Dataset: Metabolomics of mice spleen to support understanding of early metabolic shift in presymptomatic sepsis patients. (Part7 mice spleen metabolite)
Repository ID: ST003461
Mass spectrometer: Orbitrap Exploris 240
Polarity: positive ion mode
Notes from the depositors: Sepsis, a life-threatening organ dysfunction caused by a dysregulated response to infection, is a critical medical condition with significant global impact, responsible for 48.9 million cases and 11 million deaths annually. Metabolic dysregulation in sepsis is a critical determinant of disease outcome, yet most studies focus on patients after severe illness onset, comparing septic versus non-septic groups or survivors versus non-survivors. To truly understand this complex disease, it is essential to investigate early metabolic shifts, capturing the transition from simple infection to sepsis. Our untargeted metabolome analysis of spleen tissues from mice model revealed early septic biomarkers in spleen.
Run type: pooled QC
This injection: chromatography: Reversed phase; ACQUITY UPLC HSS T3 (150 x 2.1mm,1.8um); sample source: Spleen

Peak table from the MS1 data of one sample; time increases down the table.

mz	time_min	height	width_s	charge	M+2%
459.292	5.05	4.1e5	3	-	-
471.220	5.05	4.0e5	3	-	-
383.204	5.05	3.1e5	3	-	-
439.921	5.05	3.1e5	2	-	-
262.165	5.06	2.3e6	3	1	-
310.176	5.06	1.0e6	8	1	-
460.288	5.06	5.3e5	3	-	-
369.013	5.06	4.3e5	3	-	-
138.043	5.06	4.3e5	3	-	-
153.066	5.06	4.0e5	3	-	-
398.203	5.06	3.2e5	3	-	-
745.454	5.06	3.2e5	4	2	-
596.765	5.06	3.0e5	3	-	-
319.708	5.07	2.8e6	3	2	-
258.145	5.07	1.3e6	4	1	-
412.249	5.07	1.2e6	3	2	-
307.044	5.07	1.1e6	4	1	-
540.848	5.07	1.0e6	3	2	-
638.410	5.07	6.2e5	3	-	-
359.193	5.07	5.3e5	3	-	-
416.287	5.07	4.2e5	3	-	-
388.256	5.07	4.1e5	4	-	-
478.269	5.07	3.4e5	3	2	-
603.766	5.07	3.1e5	4	-	-
201.123	5.08	2.8e6	3	-	-
217.118	5.08	1.4e6	3	-	-
587.351	5.08	1.2e6	3	2	-
417.246	5.08	9.0e5	4	1	-
544.382	5.08	6.4e5	3	-	-
272.694	5.08	5.8e5	2	-	-
492.334	5.08	4.7e5	3	2	-
391.903	5.08	4.2e5	3	3	-
245.100	5.08	4.0e5	11	-	-
501.267	5.08	3.6e5	3	-	-
603.967	5.08	2.9e5	4	-	-
754.455	5.08	2.7e5	5	-	-
427.266	5.09	2.7e6	3	2	-
274.176	5.09	1.9e6	4	1	-
314.091	5.09	1.8e6	3	2	-
402.271	5.09	1.7e6	3	1	-
345.225	5.09	1.5e6	3	-	-
630.998	5.09	1.3e6	3	3	-
437.772	5.09	1.1e6	3	2	-
223.118	5.09	8.5e5	15	1	-
391.719	5.09	8.3e5	3	2	-
627.175	5.09	6.8e5	3	-	-
307.122	5.09	5.8e5	3	-	-
199.144	5.09	5.2e5	5	-	-
654.369	5.09	2.7e5	5	-	-
359.265	5.10	1.1e6	3	-	-
303.166	5.10	7.9e5	3	-	-
333.156	5.10	5.5e5	3	-	-
529.273	5.10	4.5e5	3	1	-
306.081	5.12	1.9e6	3	-	-
488.235	5.12	1.3e6	3	1	-
269.113	5.12	1.2e6	3	-	-
418.230	5.12	6.2e5	3	-	-
494.297	5.12	4.4e5	3	-	-
322.055	5.12	4.1e5	3	-	-
446.237	5.12	3.8e5	3	-	-
374.240	5.12	3.6e5	3	-	-
332.182	5.13	2.0e6	3	1	-
326.182	5.13	1.1e6	3	-	-
596.268	5.13	6.4e5	3	-	-
276.138	5.13	4.2e5	3	-	-
331.198	5.13	4.1e5	3	-	-
484.954	5.14	2.3e6	3	3	-
361.245	5.14	1.5e6	3	1	-
225.121	5.14	1.2e6	3	-	-
726.927	5.14	7.1e5	3	2	-
772.215	5.14	6.5e5	3	2	-
207.080	5.14	6.4e5	3	-	-
617.974	5.14	6.0e5	4	-	-
546.806	5.14	5.9e5	3	2	-
772.466	5.14	5.7e5	3	-	-
618.175	5.14	5.4e5	4	-	-
401.215	5.14	4.8e5	3	-	-
617.774	5.14	4.6e5	3	-	-
271.075	5.14	4.6e5	5	-	-
556.236	5.14	4.5e5	3	-	-
771.965	5.14	3.7e5	3	1	-
442.277	5.14	3.6e5	4	-	-
761.465	5.14	3.5e5	3	-	-
364.873	5.14	3.5e5	3	3	-
618.375	5.14	3.5e5	3	-	-
387.272	5.15	2.7e6	3	1	-
488.972	5.15	1.7e6	3	3	-
268.127	5.15	9.9e5	3	-	-
444.779	5.15	9.6e5	3	2	-
507.979	5.15	8.5e5	3	3	-
732.954	5.15	8.1e5	3	2	-
239.103	5.15	7.1e5	3	-	-
147.076	5.15	6.3e5	3	-	-
229.118	5.15	5.9e5	2	-	-
342.166	5.15	4.7e5	3	-	-
340.719	5.15	4.6e5	3	-	-
528.800	5.15	3.6e5	3	2	-
344.674	5.15	2.9e5	3	2	-
429.248	5.15	2.8e5	4	2	-
286.176	5.15	2.8e5	5	-	-
321.700	5.15	2.7e5	3	-	-
151.096	5.16	2.2e6	3	1	-
241.118	5.16	1.3e6	3	-	-
258.145	5.16	1.1e6	3	-	-
296.124	5.16	1.1e6	3	1	-
240.134	5.16	9.9e5	3	-	-
89.060	5.16	7.4e5	3	-	-
258.174	5.16	5.3e5	3	-	-
261.144	5.16	4.5e5	3	-	-
368.229	5.16	4.1e5	3	-	-
498.231	5.17	5.0e5	2	-	-
245.113	5.17	4.5e5	3	-	-
381.213	5.17	4.3e5	4	-	-
451.925	5.17	3.1e5	3	3	-
259.129	5.18	1.1e6	3	-	-
666.386	5.18	9.8e5	3	2	-
544.255	5.18	9.8e5	2	-	-
444.593	5.18	5.0e5	3	3	-
455.225	5.18	4.0e5	5	-	-
619.355	5.18	3.6e5	3	2	-
403.231	5.18	3.2e5	2	-	-
88.076	5.18	2.9e5	103	-	-
550.223	5.19	2.7e6	3	1	-
467.225	5.19	1.7e6	4	1	-
187.108	5.19	1.7e6	3	1	-
551.304	5.19	1.6e6	3	-	-
90.055	5.19	1.4e6	3	-	-
291.049	5.19	1.0e6	3	1	9
114.055	5.19	7.6e5	3	-	-
314.111	5.19	5.6e5	3	-	-
543.135	5.19	5.5e5	3	-	-
567.101	5.19	4.9e5	3	-	-
177.087	5.19	4.9e5	5	-	-
138.043	5.19	4.5e5	3	-	-
203.103	5.19	4.5e5	3	-	-
345.213	5.19	3.2e5	2	-	-
243.183	5.19	3.2e5	3	-	-
490.287	5.19	2.7e5	3	-	-
573.648	5.20	1.6e6	3	3	-
253.118	5.20	1.5e6	3	1	-
603.383	5.20	6.1e5	3	-	-
359.204	5.20	4.9e5	3	-	-
604.349	5.20	4.3e5	3	-	-
159.028	5.20	4.1e5	4	-	-
430.488	5.20	3.3e5	3	-	-
537.278	5.20	3.2e5	3	-	-
302.195	5.21	7.6e5	3	-	-
262.645	5.21	5.8e5	3	-	-
524.283	5.21	5.0e5	3	-	-
359.240	5.21	4.8e5	3	-	-
99.044	5.21	3.1e5	3	-	-
452.617	5.21	3.0e5	3	3	-
457.265	5.21	2.7e5	3	-	-
527.980	5.23	1.1e6	3	3	-
362.086	5.23	6.8e5	3	-	-
555.252	5.23	5.2e5	3	-	-
244.191	5.23	3.4e5	3	-	-
453.754	5.23	3.3e5	3	-	-
328.696	5.23	3.3e5	3	-	-
791.467	5.23	2.7e5	3	2	-
331.234	5.24	2.6e6	3	1	-
310.140	5.24	1.9e6	3	-	-
441.209	5.24	1.2e6	3	-	-
208.133	5.24	1.1e6	5	1	-
345.250	5.24	5.5e5	3	-	-
478.251	5.24	5.0e5	3	-	-
513.964	5.24	4.4e5	3	3	-
389.251	5.24	4.2e5	3	-	-
290.135	5.24	3.8e5	3	-	-
272.124	5.24	3.3e5	3	-	-
431.214	5.24	3.2e5	3	-	-
211.105	5.25	1.7e6	3	-	-
375.260	5.25	9.5e5	3	-	-
354.214	5.25	6.5e5	3	-	-
357.250	5.25	5.9e5	3	1	-
372.671	5.25	5.2e5	2	-	-
385.238	5.25	4.5e5	3	2	-
190.121	5.25	3.9e5	3	-	-
289.048	5.25	3.6e5	3	-	-
535.201	5.26	2.6e6	3	-	-
177.102	5.26	2.4e6	3	1	-
290.086	5.26	2.3e6	4	1	-
324.192	5.26	1.7e6	3	-	-
302.182	5.26	1.6e6	3	-	-
557.183	5.26	1.6e6	3	-	-
365.218	5.26	1.0e6	3	-	-
456.220	5.26	9.9e5	3	-	-
345.213	5.26	7.0e5	3	-	-
153.054	5.26	6.7e5	3	-	-
153.041	5.26	6.4e5	3	-	-
429.188	5.26	5.6e5	3	-	-
629.325	5.26	5.6e5	3	-	-
306.060	5.26	5.5e5	4	-	-
451.229	5.26	5.1e5	3	-	-
135.030	5.26	4.0e5	3	-	-
317.182	5.26	3.7e5	3	-	-
239.648	5.26	3.6e5	3	-	-
368.029	5.26	2.9e5	3	-	-
335.151	5.27	2.3e6	3	2	-
120.066	5.27	1.8e6	3	-	-
